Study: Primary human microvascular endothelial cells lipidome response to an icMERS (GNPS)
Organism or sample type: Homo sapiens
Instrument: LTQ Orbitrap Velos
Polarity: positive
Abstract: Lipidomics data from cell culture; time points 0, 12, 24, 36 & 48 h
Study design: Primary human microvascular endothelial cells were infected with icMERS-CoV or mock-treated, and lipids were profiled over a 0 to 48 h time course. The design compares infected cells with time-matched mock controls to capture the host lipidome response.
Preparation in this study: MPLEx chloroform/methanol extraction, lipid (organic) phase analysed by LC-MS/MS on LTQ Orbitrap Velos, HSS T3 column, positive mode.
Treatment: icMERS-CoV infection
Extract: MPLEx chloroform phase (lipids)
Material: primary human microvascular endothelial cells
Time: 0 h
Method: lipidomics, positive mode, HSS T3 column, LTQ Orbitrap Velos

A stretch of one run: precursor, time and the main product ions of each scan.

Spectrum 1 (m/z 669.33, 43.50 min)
{"peak_mz": [253.2434, 277.2293, 283.3032, 292.2352, 294.2288, 295.3349, 310.3364, 314.3741, 335.2305, 339.9286, 343.4217, 361.2988, 384.2141, 391.3472, 460.1310, 475.2203, 539.2892, 568.3884, 569.4937, 583.5038, 606.0237, 606.7833, 611.4074, 613.3420, 622.6101, 624.3256, 625.5087, 630.7429, 631.7234, 632.7318, 634.4109, 643.5119, 650.1928, 651.6213, 652.3906, 660.6099], "intensity": [56, 146, 54, 54, 75, 702, 39, 500, 43, 286, 54, 55, 37, 36, 46, 53, 35, 73, 41, 69, 65, 40, 51, 120, 98, 439, 59, 398, 427, 132, 60, 39, 36, 641, 999, 47]}

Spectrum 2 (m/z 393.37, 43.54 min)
{"peak_mz": [95.0849, 97.1005, 109.1006, 111.1163, 113.0591, 123.1163, 125.1319, 137.0957, 137.1320, 141.0905, 151.1475, 155.1062, 163.1475, 165.1267, 165.1629, 179.1423, 179.1787, 183.1373, 193.1581, 193.1942, 197.1533, 207.1736, 211.1685, 221.1887, 225.1841, 235.2045, 239.1998, 249.2203, 263.2357, 267.2308, 291.2669, 309.2774, 357.3500, 375.3604, 376.2578, 393.3717], "intensity": [308, 207, 455, 283, 155, 468, 93, 110, 537, 158, 299, 117, 95, 164, 221, 132, 189, 544, 112, 79, 146, 160, 87, 115, 145, 113, 94, 120, 105, 135, 137, 100, 107, 544, 93, 999]}

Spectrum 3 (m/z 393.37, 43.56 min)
{"peak_mz": [109.0854, 111.1394, 113.1186, 123.1199, 137.0843, 141.1077, 149.1466, 155.1172, 165.1916, 169.2112, 179.1861, 183.1471, 193.1940, 197.1287, 207.1368, 211.1656, 225.2016, 235.2768, 239.1723, 249.2665, 253.2370, 263.2547, 267.2478, 273.3202, 277.3286, 281.2590, 291.2996, 295.2764, 305.3021, 309.2817, 323.3094, 337.3618, 347.3523, 357.3550, 375.3659, 376.2765], "intensity": [58, 31, 26, 62, 65, 21, 28, 28, 79, 36, 59, 59, 43, 48, 73, 58, 72, 44, 103, 90, 106, 52, 116, 33, 40, 143, 59, 122, 26, 194, 105, 77, 79, 135, 999, 170]}

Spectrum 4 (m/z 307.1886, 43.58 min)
{"peak_mz": [57.0717, 141.1249, 149.0257, 167.0077, 191.1714, 203.1475, 211.2170, 219.1643, 247.2672, 251.0416, 271.3159, 279.1037, 289.2630, 290.2675], "intensity": [39, 269, 999, 443, 11, 15, 14, 13, 11, 106, 14, 16, 270, 16]}

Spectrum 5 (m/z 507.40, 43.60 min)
{"peak_mz": [139.1448, 179.1715, 193.1834, 291.2653, 329.3444, 377.3928, 419.4170, 433.1707, 447.4500, 448.4071, 449.4975, 451.5181, 461.4932, 471.4971, 489.4680, 490.4337], "intensity": [10, 13, 17, 14, 14, 12, 22, 18, 14, 20, 18, 20, 28, 105, 999, 40]}

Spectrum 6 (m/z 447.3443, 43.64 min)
{"peak_mz": [83.0965, 85.0883, 99.1051, 141.1273, 149.0566, 166.9939, 287.2870, 289.1453, 307.1284], "intensity": [45, 369, 270, 999, 67, 40, 14, 644, 820]}

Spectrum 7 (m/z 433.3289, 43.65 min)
{"peak_mz": [85.0944, 99.0816, 127.1060, 141.0950, 149.0139, 167.0067, 177.1789, 195.1245, 273.3101, 275.0847, 279.2682, 289.0699, 293.1119, 293.7174, 303.2243, 307.1142, 320.7971, 349.3360, 375.4151, 377.3219, 397.4151, 414.6766, 415.4252, 416.4033], "intensity": [376, 196, 566, 738, 442, 15, 12, 32, 21, 975, 13, 999, 216, 17, 10, 207, 10, 17, 24, 11, 14, 12, 75, 19]}

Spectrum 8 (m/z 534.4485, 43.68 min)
{"peak_mz": [123.1425, 137.1759, 158.0892, 251.0490, 264.3136, 266.3071, 268.1335, 270.3130, 334.3427, 365.1952, 380.4605, 385.3641, 392.4099, 404.2950, 430.7332, 433.6918, 436.4968, 446.3455, 447.5486, 450.3816, 457.5353, 467.2594, 471.4036, 474.5495, 476.3502, 478.4952, 479.2466, 484.4256, 488.7050, 489.3260, 498.5202, 499.2832, 504.7287, 516.5004, 517.5159, 526.3218], "intensity": [31, 26, 24, 46, 52, 52, 24, 25, 24, 57, 31, 28, 30, 33, 36, 53, 42, 30, 83, 34, 28, 33, 63, 105, 118, 149, 77, 24, 46, 37, 110, 37, 38, 999, 378, 36]}

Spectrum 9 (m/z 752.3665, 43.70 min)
{"peak_mz": [184.0258, 298.1372, 361.2441, 364.3335, 390.2014, 392.3176, 440.2643, 478.4374, 480.3866, 497.3306, 498.3256, 502.3651, 567.1397, 567.7669, 569.4233, 591.6269, 592.6548, 605.4837, 611.4238, 615.4338, 637.8265, 644.3401, 664.5392, 665.5942, 675.6083, 676.6666, 689.4897, 692.5532, 693.5447, 694.6444, 715.5750, 716.4112, 717.5815, 734.5296, 735.5823, 741.1730], "intensity": [999, 36, 33, 127, 30, 83, 26, 22, 80, 177, 111, 19, 27, 19, 20, 19, 30, 39, 90, 36, 26, 20, 30, 21, 34, 20, 24, 34, 56, 25, 21, 38, 101, 151, 71, 64]}

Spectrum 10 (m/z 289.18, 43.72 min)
{"peak_mz": [88.1191, 118.9809, 121.0207, 126.1598, 139.1390, 140.1557, 143.0998, 149.0999, 150.0092, 153.1649, 159.1520, 161.0821, 168.1624, 172.9190, 189.1010, 191.0576, 213.0330, 215.0967, 218.2465, 227.2546, 229.1747, 237.2918, 242.2928, 243.2193, 247.1486, 253.2134, 257.9983, 261.2001, 271.2749, 272.2375, 273.0728], "intensity": [324, 27, 37, 76, 82, 30, 52, 339, 71, 59, 105, 242, 33, 70, 367, 102, 68, 135, 65, 152, 719, 148, 49, 96, 500, 93, 68, 411, 999, 521, 81]}

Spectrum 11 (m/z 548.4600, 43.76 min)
{"peak_mz": [151.1009, 181.1400, 195.1413, 210.2174, 289.1379, 295.1678, 304.0434, 313.2814, 348.3506, 394.4087, 417.4655, 418.3342, 427.4324, 436.6737, 437.3854, 447.5012, 449.4565, 474.5583, 478.6920, 485.5663, 487.5194, 489.4259, 490.4347, 493.2543, 494.1945, 502.5886, 503.3836, 504.4833, 505.6794, 506.5515, 511.7210, 512.7307, 513.5279, 530.4990, 531.4689, 540.0117], "intensity": [14, 13, 15, 26, 13, 15, 15, 23, 69, 166, 20, 13, 14, 26, 67, 13, 16, 19, 33, 18, 13, 14, 43, 999, 13, 29, 22, 14, 12, 15, 12, 48, 55, 710, 346, 22]}

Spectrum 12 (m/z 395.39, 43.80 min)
{"peak_mz": [83.0914, 95.0751, 97.1101, 107.1013, 111.0698, 121.0681, 123.1468, 125.0998, 127.1239, 135.1259, 137.1022, 139.0228, 149.1842, 151.1129, 153.0891, 163.1347, 165.1998, 167.1723, 177.1888, 179.2170, 205.2397, 263.3223, 267.2632, 275.2665, 281.2085, 283.2291, 307.3486, 321.2708, 327.3604, 335.3812, 337.2188, 339.2775, 353.3321, 359.3638, 377.3481, 378.3078], "intensity": [27, 103, 104, 38, 129, 28, 95, 103, 31, 33, 36, 30, 189, 104, 64, 31, 56, 70, 53, 41, 48, 21, 21, 24, 22, 23, 25, 27, 19, 23, 68, 74, 23, 444, 999, 90]}

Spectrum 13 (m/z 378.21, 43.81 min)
{"peak_mz": [94.9056, 99.0433, 124.1357, 128.8382, 131.8496, 132.0850, 152.9520, 182.1300, 205.8257, 210.8542, 284.7107, 331.8089, 353.7398, 360.3716], "intensity": [612, 999, 644, 683, 657, 746, 680, 600, 644, 585, 630, 696, 660, 851]}

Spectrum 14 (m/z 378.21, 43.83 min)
{"peak_mz": [99.0612, 101.0945, 111.1266, 113.1351, 115.1199, 123.1386, 124.1021, 125.0822, 131.1542, 138.1722, 139.1622, 149.1935, 151.1032, 155.1452, 157.1425, 165.2110, 167.2192, 169.1615, 171.1119, 191.1749, 205.1981, 210.7851, 248.2064, 251.1382, 262.1914, 279.3499, 283.1888, 287.2403, 290.2066, 314.3363, 318.3645, 323.1862, 331.2304, 334.4007, 360.3935, 361.3765], "intensity": [89, 103, 114, 117, 206, 156, 58, 55, 38, 33, 46, 77, 38, 53, 137, 68, 103, 45, 34, 129, 63, 45, 134, 81, 41, 38, 39, 46, 52, 35, 37, 31, 39, 86, 999, 254]}

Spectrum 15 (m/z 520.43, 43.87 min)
{"peak_mz": [109.1219, 110.0963, 141.1666, 151.1445, 168.0878, 179.1978, 191.1111, 223.1217, 235.1902, 239.2591, 268.2368, 282.2776, 300.2436, 304.2638, 347.3472, 352.3105, 377.2120, 378.3944, 390.3513, 408.3442, 423.0921, 432.4839, 433.2925, 447.3569, 460.4646, 462.3597, 464.4776, 474.3900, 475.3686, 476.5658, 477.4039, 484.5329, 485.5094, 502.4792, 503.4131, 520.4231], "intensity": [33, 23, 19, 21, 19, 19, 23, 29, 22, 25, 19, 26, 18, 19, 22, 27, 22, 32, 20, 49, 23, 21, 21, 134, 26, 50, 27, 61, 19, 26, 19, 69, 33, 999, 380, 434]}

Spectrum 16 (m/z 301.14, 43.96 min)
{"peak_mz": [99.0425, 123.1154, 127.1543, 147.1205, 161.1124, 185.2375, 197.1006, 201.0481, 207.2056, 207.8548, 215.1409, 217.2004, 227.2157, 240.2587, 241.0300, 244.9608, 255.1558, 256.9728, 259.0195, 264.3306, 265.2623, 269.0858, 273.2495, 275.2216, 283.3255, 284.1394], "intensity": [52, 135, 63, 77, 80, 63, 61, 73, 60, 79, 73, 71, 125, 487, 108, 251, 238, 185, 49, 191, 69, 75, 391, 179, 999, 290]}

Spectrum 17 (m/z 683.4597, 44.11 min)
{"peak_mz": [184.0430, 186.1275, 228.2557, 253.1501, 281.2103, 370.3931, 371.1678, 413.2985, 417.3124, 427.3760, 429.1638, 443.3973, 445.1021, 469.9395, 491.4709, 493.4263, 494.5229, 500.4177, 542.5182, 550.6246, 551.6753, 552.5519, 553.1982, 559.4968, 571.3362, 581.5966, 585.6844, 623.9236, 624.5546, 626.2835, 627.4757, 646.7824, 648.3439, 653.6108, 665.5731, 666.4188], "intensity": [789, 202, 88, 96, 86, 999, 119, 88, 101, 108, 247, 94, 88, 83, 144, 91, 136, 225, 81, 122, 122, 89, 92, 87, 199, 148, 127, 246, 736, 158, 86, 89, 117, 246, 891, 728]}

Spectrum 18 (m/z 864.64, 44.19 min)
{"peak_mz": [199.2556, 227.1974, 255.2469, 387.3893, 487.4471, 509.3445, 515.3760, 679.7513, 805.6727, 828.8558, 845.9070, 846.8873, 847.7225], "intensity": [13, 693, 999, 12, 31, 25, 33, 110, 19, 14, 14, 81, 258]}

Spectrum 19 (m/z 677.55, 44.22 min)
{"peak_mz": [124.9992, 184.0726, 185.0762, 186.0770], "intensity": [14, 999, 267, 140]}

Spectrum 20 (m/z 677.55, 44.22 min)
{"peak_mz": [184.0377, 185.0520, 186.0202, 555.4525, 621.4609, 659.5845], "intensity": [999, 138, 75, 28, 30, 108]}

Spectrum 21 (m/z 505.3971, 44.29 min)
{"peak_mz": [123.1449, 135.1807, 147.0141, 175.0965, 181.2212, 191.9311, 205.0585, 223.1029, 237.1409, 253.0952, 265.2218, 275.2089, 277.2774, 284.2099, 323.2721, 335.2272, 377.7579, 386.3559, 389.3546, 401.4479, 407.3457, 408.3486, 420.3879, 421.4087, 435.3675, 442.1245, 447.3633, 449.2922, 459.5533, 460.4891, 470.3018, 477.6994, 487.5085, 488.3920, 496.2945, 498.2667], "intensity": [31, 29, 71, 37, 34, 85, 56, 35, 115, 44, 61, 78, 48, 59, 29, 39, 44, 41, 48, 41, 103, 32, 28, 24, 31, 48, 57, 226, 81, 81, 24, 30, 999, 100, 41, 73]}

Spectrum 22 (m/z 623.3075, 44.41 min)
{"peak_mz": [95.0849, 97.1007, 109.1006, 123.1165, 227.1997, 228.2034, 267.2677, 309.2768, 322.0126, 399.1340, 455.1960, 511.2586, 567.3210], "intensity": [30, 12, 21, 11, 27, 15, 11, 14, 46, 93, 639, 999, 234]}

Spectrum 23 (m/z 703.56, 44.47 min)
{"peak_mz": [184.0615, 185.0437, 186.0550, 644.5132, 685.5597, 686.4247], "intensity": [999, 295, 102, 11, 169, 11]}

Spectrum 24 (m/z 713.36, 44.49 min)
{"peak_mz": [184.0766, 185.0876, 309.3168, 361.3112, 385.1335, 423.4507, 426.2675, 431.2850, 475.3010, 476.4133, 503.5614, 529.5876, 581.7196, 639.4746, 650.3325, 651.8583, 653.4096, 654.5177, 655.5108, 671.3959, 677.8839, 678.5074, 683.5627, 684.2280, 694.2598, 694.9452, 696.3073, 696.9324], "intensity": [732, 72, 35, 16, 17, 13, 21, 12, 14, 20, 12, 11, 10, 13, 49, 11, 54, 332, 29, 24, 12, 98, 34, 23, 20, 23, 999, 17]}

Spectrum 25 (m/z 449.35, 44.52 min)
{"peak_mz": [83.1112, 99.0836, 100.1069, 109.1401, 141.1350, 142.1190, 143.1318, 149.0133, 150.0354, 151.1010, 167.1281, 179.1169, 289.1163, 290.1699, 291.1440, 307.2314, 308.1736, 309.1877, 391.4704, 405.4506, 413.4144, 430.8027, 431.5141], "intensity": [24, 318, 147, 16, 999, 809, 205, 63, 37, 33, 16, 11, 359, 865, 829, 102, 336, 418, 50, 16, 39, 21, 257]}

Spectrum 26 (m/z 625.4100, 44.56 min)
{"peak_mz": [171.1312, 201.0856, 215.1126, 231.0778, 233.1959, 249.2206, 251.0952, 267.2660, 269.0618, 339.3498, 341.1808, 387.2387, 393.2645, 411.3265, 413.4211, 503.4196, 515.3880, 517.3831, 533.3708, 568.4250, 569.4269, 607.4514, 608.3915], "intensity": [11, 44, 24, 20, 12, 24, 107, 20, 26, 100, 83, 14, 17, 74, 11, 75, 288, 351, 455, 31, 136, 999, 53]}

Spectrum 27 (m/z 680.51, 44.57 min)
{"peak_mz": [124.9992, 184.0727, 185.0762, 186.0769, 227.1996], "intensity": [30, 999, 265, 127, 12]}

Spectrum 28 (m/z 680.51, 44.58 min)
{"peak_mz": [184.0533, 185.0569, 186.0753, 227.1859, 340.0804, 341.1565, 342.1065, 599.6678, 622.8609, 624.5160, 635.6928, 645.7194, 660.6139, 662.7950, 663.5140], "intensity": [999, 347, 173, 35, 20, 15, 23, 10, 12, 31, 12, 14, 21, 50, 140]}

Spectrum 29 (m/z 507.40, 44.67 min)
{"peak_mz": [123.1348, 169.0988, 179.0615, 183.1393, 205.0283, 221.1495, 225.1410, 243.2741, 253.1779, 267.2862, 269.3056, 309.3180, 329.3449, 340.3476, 353.3825, 365.3348, 377.3952, 395.2728, 407.4747, 409.3777, 419.4583, 433.2659, 443.3963, 447.4897, 448.4716, 449.4599, 451.4227, 452.3511, 461.5119, 462.4562, 463.4404, 471.4987, 472.5443, 477.4938, 489.4579, 490.3558], "intensity": [12, 10, 17, 27, 16, 11, 15, 12, 23, 12, 11, 16, 42, 12, 12, 15, 11, 11, 28, 45, 19, 19, 14, 32, 68, 33, 55, 13, 48, 21, 14, 139, 20, 30, 999, 31]}

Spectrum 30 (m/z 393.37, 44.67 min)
{"peak_mz": [95.0849, 97.1006, 109.1007, 111.1163, 113.0591, 123.1164, 125.1320, 137.0956, 137.1321, 141.0905, 151.1113, 151.1476, 155.1062, 163.1476, 165.1268, 165.1632, 179.1427, 179.1790, 183.1373, 189.1634, 193.1582, 193.1944, 197.1535, 207.1736, 221.1896, 225.1843, 235.2049, 249.2206, 263.2361, 267.2310, 291.2673, 309.2778, 357.3499, 375.3604, 376.2579, 393.3715], "intensity": [465, 320, 707, 353, 227, 651, 122, 128, 837, 191, 112, 430, 130, 127, 276, 352, 242, 258, 751, 123, 165, 130, 160, 233, 172, 162, 124, 215, 141, 117, 162, 115, 174, 535, 156, 999]}

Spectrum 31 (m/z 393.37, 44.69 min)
{"peak_mz": [109.1141, 111.1045, 123.1342, 127.1534, 137.1374, 151.1318, 155.0934, 165.1587, 169.1572, 179.2101, 183.1158, 193.2079, 197.1925, 207.2120, 211.2209, 221.2102, 225.1776, 235.2273, 239.1993, 249.2722, 253.2286, 263.2341, 267.2456, 273.2655, 277.3064, 281.2710, 291.2851, 295.2892, 305.3021, 309.2923, 323.3364, 337.2824, 347.4093, 357.3712, 375.4010, 376.3094], "intensity": [47, 26, 59, 25, 62, 47, 29, 68, 24, 53, 68, 38, 47, 62, 47, 59, 62, 50, 119, 101, 90, 51, 128, 23, 34, 133, 55, 128, 28, 182, 136, 81, 88, 119, 999, 211]}

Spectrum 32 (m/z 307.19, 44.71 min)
{"peak_mz": [57.0053, 99.1350, 141.1135, 149.0146, 153.1893, 167.0172, 193.2004, 251.0967, 289.1210], "intensity": [18, 79, 215, 999, 10, 277, 11, 51, 249]}

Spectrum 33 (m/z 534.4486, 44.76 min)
{"peak_mz": [137.1425, 185.1870, 199.0897, 217.2581, 227.1914, 239.2498, 280.8097, 285.2272, 312.1826, 334.3299, 343.1656, 381.4239, 388.0189, 392.3886, 394.2512, 401.3825, 406.3747, 424.2749, 429.1178, 430.4832, 433.3544, 446.2968, 447.3900, 453.3521, 471.3489, 474.5028, 476.2614, 478.3666, 479.3557, 481.2609, 489.4300, 498.8506, 499.5684, 502.5022, 516.4823, 517.4366], "intensity": [42, 28, 43, 30, 80, 27, 55, 28, 27, 58, 38, 32, 83, 39, 28, 43, 43, 42, 49, 29, 64, 42, 53, 38, 77, 54, 34, 180, 80, 26, 76, 136, 105, 43, 999, 486]}

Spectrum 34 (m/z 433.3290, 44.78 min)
{"peak_mz": [85.1047, 109.1087, 123.0832, 127.0520, 141.1049, 148.9873, 167.1007, 275.0799, 287.2663, 289.0465, 289.7509, 293.1191, 307.1442, 321.0873, 323.1687, 363.3519, 377.2287, 415.3952, 416.2664], "intensity": [422, 19, 11, 674, 773, 235, 28, 999, 17, 892, 17, 235, 221, 20, 16, 15, 20, 136, 27]}

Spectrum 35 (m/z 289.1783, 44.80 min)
{"peak_mz": [106.0848, 107.1281, 111.1265, 112.1348, 121.1561, 123.1130, 133.1413, 135.1436, 141.0562, 149.1290, 151.1680, 152.1443, 163.2008, 165.1189, 167.2104, 171.2019, 177.0660, 179.1707, 184.2208, 197.2334, 203.2474, 207.1418, 215.2222, 219.2316, 227.2613, 229.2065, 230.8862, 243.2998, 243.9588, 253.2839, 254.1781, 257.1896, 261.3164, 271.1645, 272.1825, 273.3022], "intensity": [344, 164, 38, 28, 72, 25, 65, 71, 44, 182, 128, 59, 224, 22, 74, 36, 282, 72, 75, 22, 38, 69, 46, 165, 89, 210, 39, 151, 60, 40, 72, 27, 21, 999, 205, 133]}

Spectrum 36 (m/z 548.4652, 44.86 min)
{"peak_mz": [123.1657, 149.0590, 251.1926, 265.2055, 266.3362, 270.3342, 271.2518, 327.2925, 348.0498, 349.4131, 390.4451, 394.4788, 418.3373, 423.2358, 432.4240, 437.1978, 438.3094, 446.4294, 457.5366, 460.5282, 474.4402, 488.3695, 490.6800, 493.3141, 496.9295, 502.6065, 503.4710, 512.0176, 512.6755, 513.5797, 518.5349, 521.6219, 530.5022, 531.4307, 532.7042, 540.4771], "intensity": [15, 24, 16, 27, 28, 12, 21, 18, 26, 13, 19, 48, 14, 15, 21, 68, 14, 13, 16, 20, 30, 44, 42, 999, 20, 34, 14, 14, 63, 118, 25, 16, 640, 293, 13, 14]}

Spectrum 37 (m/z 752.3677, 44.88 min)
{"peak_mz": [184.0699, 361.3749, 364.3268, 365.3382, 375.2779, 389.2413, 390.3595, 392.3889, 469.5164, 475.3370, 491.1738, 496.3528, 497.3318, 498.3169, 525.2986, 567.6458, 568.4539, 569.3682, 600.5979, 605.6234, 611.6223, 646.4424, 654.4240, 665.6320, 678.0031, 689.5624, 692.8279, 693.6124, 694.5300, 703.6426, 709.6163, 717.6984, 733.5918, 734.6177, 735.5176, 737.6375], "intensity": [999, 100, 172, 36, 31, 61, 77, 174, 34, 37, 33, 67, 130, 62, 57, 32, 52, 42, 33, 68, 165, 47, 40, 124, 34, 44, 135, 178, 54, 45, 54, 75, 101, 390, 226, 33]}

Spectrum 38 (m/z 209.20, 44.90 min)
{"peak_mz": [100.1150, 135.1040, 139.1697, 148.9944, 149.8067, 151.1135, 152.1003, 163.1381, 167.0132, 181.1612, 191.0544], "intensity": [18, 38, 42, 999, 24, 36, 19, 26, 685, 15, 972]}

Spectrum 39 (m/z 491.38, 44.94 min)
{"peak_mz": [137.1639, 151.1144, 191.2308, 197.1150, 205.2188, 207.2499, 225.1119, 231.1496, 253.2537, 265.2818, 279.1995, 282.1783, 305.3004, 321.4010, 323.3285, 333.2649, 337.3955, 363.4001, 365.3015, 379.2564, 389.3633, 418.4717, 421.4296, 429.3343, 431.4897, 433.4047, 434.4222, 435.3433, 437.5172, 445.5364, 446.4592, 447.5033, 449.5365, 473.5193, 474.4089, 482.9873], "intensity": [30, 52, 12, 22, 14, 36, 15, 16, 15, 15, 14, 16, 15, 18, 19, 12, 29, 12, 31, 47, 35, 12, 18, 20, 61, 46, 16, 73, 18, 25, 19, 34, 12, 999, 77, 64]}

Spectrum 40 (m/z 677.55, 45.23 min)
{"peak_mz": [124.9994, 184.0729, 185.0765, 186.0772], "intensity": [18, 999, 287, 119]}
